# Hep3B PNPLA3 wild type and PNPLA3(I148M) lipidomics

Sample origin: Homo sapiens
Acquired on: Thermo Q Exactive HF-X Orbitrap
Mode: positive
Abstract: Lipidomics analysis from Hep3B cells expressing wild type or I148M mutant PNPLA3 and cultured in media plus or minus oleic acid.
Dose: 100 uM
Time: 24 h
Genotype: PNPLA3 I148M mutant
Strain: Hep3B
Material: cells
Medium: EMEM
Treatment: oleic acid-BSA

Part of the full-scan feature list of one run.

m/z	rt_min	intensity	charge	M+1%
734.5679	10.49	1.7e6	1	47
909.5445	10.49	1.4e6	1	59
810.5785	10.49	1.1e6	-	-
1680.1336	10.49	6.2e5	-	-
784.5752	10.50	7.4e6	-	-
755.5566	10.50	4.0e6	-	-
690.5387	10.50	1.9e6	-	-
805.5545	10.50	1.9e6	-	-
928.5915	10.50	1.2e6	1	62
816.5488	10.50	1.1e6	1	53
819.5107	10.50	9.0e5	1	66
882.5995	10.50	7.4e5	1	85
651.5341	10.50	6.8e5	-	-
607.3903	10.50	6.6e5	-	-
868.6059	10.50	6.5e5	-	-
798.5656	10.50	5.3e5	-	-
1581.1066	10.50	4.9e5	-	-
750.5642	10.52	2.0e6	1	61
813.4960	10.52	1.3e6	1	37
604.5372	10.52	1.1e6	-	-
836.5918	10.52	1.0e6	-	-
772.5483	10.52	6.8e5	-	-
1519.0899	10.52	6.5e5	-	-
797.5299	10.53	7.5e6	1	45
740.5584	10.53	1.0e6	-	-
1573.0725	10.53	6.9e5	-	-
1531.0958	10.53	5.3e5	1	98
1567.1151	10.55	1.9e6	1	90
790.5385	10.55	1.0e6	-	-
265.2523	10.55	7.7e5	-	-
1550.0906	10.55	6.9e5	1	105
858.5953	10.55	5.8e5	-	-
603.5339	10.56	2.7e6	-	-
1500.0948	10.56	1.8e6	1	101
1520.0918	10.56	6.0e5	-	-
1478.1150	10.58	7.6e6	1	100
613.5186	10.58	6.4e6	1	41
752.5207	10.58	6.3e6	1	55
873.5501	10.58	2.7e6	1	60
786.5279	10.58	2.1e6	-	-
